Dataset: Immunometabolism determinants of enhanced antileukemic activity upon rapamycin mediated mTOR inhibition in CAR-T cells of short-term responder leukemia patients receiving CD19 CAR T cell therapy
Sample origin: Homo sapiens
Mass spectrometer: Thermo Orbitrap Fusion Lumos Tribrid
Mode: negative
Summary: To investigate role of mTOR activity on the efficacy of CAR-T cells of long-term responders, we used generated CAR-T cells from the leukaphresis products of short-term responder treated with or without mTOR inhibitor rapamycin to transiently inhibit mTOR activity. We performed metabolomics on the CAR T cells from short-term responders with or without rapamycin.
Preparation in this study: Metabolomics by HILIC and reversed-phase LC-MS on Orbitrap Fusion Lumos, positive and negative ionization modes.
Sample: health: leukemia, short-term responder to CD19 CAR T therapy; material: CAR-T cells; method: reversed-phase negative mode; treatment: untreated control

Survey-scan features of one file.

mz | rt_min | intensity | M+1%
243.7905 | 17.98 | 2.7e5 | -
251.8223 | 17.98 | 2.5e5 | -
136.8918 | 17.98 | 2.5e5 | -
404.0569 | 17.98 | 2.2e5 | 23
181.8378 | 17.98 | 2.1e5 | -
174.8873 | 17.98 | 1.8e5 | -
177.8450 | 17.98 | 1.6e5 | -
184.9160 | 17.98 | 1.3e5 | -
119.9470 | 17.98 | 1.2e5 | -
316.7791 | 17.98 | 1.1e5 | 30
281.7642 | 17.98 | 1.0e5 | -
319.8099 | 17.98 | 7.7e4 | -
408.0509 | 17.98 | 7.6e4 | -
217.8540 | 17.99 | 2.7e5 | -
341.7190 | 17.99 | 1.5e5 | 22
214.8594 | 17.99 | 1.3e5 | -
101.9338 | 17.99 | 8.5e4 | -
218.8528 | 17.99 | 8.5e4 | -
253.8193 | 17.99 | 8.2e4 | -
261.8509 | 18.00 | 7.6e5 | 14
100.9337 | 18.00 | 6.7e5 | -
201.9061 | 18.00 | 4.0e5 | -
132.9235 | 18.00 | 3.9e5 | -
145.9238 | 18.00 | 1.1e5 | -
199.8507 | 18.00 | 1.1e5 | -
268.8124 | 18.00 | 1.1e5 | -
290.8539 | 18.00 | 1.1e5 | -
378.7785 | 18.00 | 9.4e4 | -
200.8589 | 18.00 | 8.9e4 | -
311.8337 | 18.00 | 8.4e4 | -
222.8300 | 18.01 | 7.3e5 | -
224.8270 | 18.01 | 7.0e5 | -
161.9137 | 18.01 | 5.5e5 | -
273.8272 | 18.01 | 3.7e5 | -
275.8241 | 18.01 | 3.2e5 | -
226.8241 | 18.01 | 2.2e5 | -
278.8410 | 18.01 | 1.3e5 | -
246.8642 | 18.01 | 7.8e4 | -
176.8371 | 18.01 | 7.4e4 | -
162.9139 | 18.01 | 7.2e4 | -
282.8411 | 18.01 | 6.7e4 | -
243.8994 | 18.01 | 7.3e5 | -
245.8948 | 18.01 | 2.8e5 | -
249.8489 | 18.01 | 2.4e5 | -
259.8776 | 18.01 | 2.0e5 | -
209.9490 | 18.01 | 1.7e5 | 16
225.9266 | 18.01 | 1.5e5 | -
251.8459 | 18.01 | 1.4e5 | -
277.8211 | 18.01 | 1.2e5 | -
215.9265 | 18.01 | 7.3e4 | -
276.8677 | 18.01 | 7.1e4 | -
241.8992 | 18.03 | 8.9e4 | -
180.0337 | 18.08 | 8.9e4 | -
135.9710 | 18.10 | 1.6e5 | -
199.0071 | 18.10 | 1.2e5 | -
283.8559 | 18.13 | 1.1e5 | -
342.8249 | 18.17 | 1.1e5 | -
144.9919 | 18.18 | 7.6e5 | -
162.9825 | 18.18 | 2.8e5 | -
159.0075 | 18.18 | 8.4e4 | -
118.9925 | 18.20 | 1.2e5 | -
309.8567 | 18.21 | 8.1e4 | -
223.9019 | 18.25 | 1.1e5 | -
200.9980 | 18.25 | 8.6e4 | -
227.8944 | 18.26 | 5.5e5 | -
199.8988 | 18.26 | 1.5e5 | -
353.8558 | 18.26 | 8.2e4 | -
197.9025 | 18.27 | 2.8e5 | -
305.8608 | 18.28 | 6.9e4 | -
137.8990 | 18.29 | 1.2e5 | -
135.9020 | 18.32 | 3.4e5 | -
392.7806 | 18.33 | 7.1e4 | -
424.1144 | 18.34 | 1.3e5 | -
410.8126 | 18.34 | 7.8e4 | -
434.1430 | 18.35 | 7.2e4 | -
350.8584 | 18.36 | 1.2e5 | -
356.8306 | 18.37 | 1.8e5 | -
424.8183 | 18.39 | 1.5e5 | -
420.8413 | 18.40 | 3.8e5 | -
498.7840 | 18.40 | 1.1e5 | -
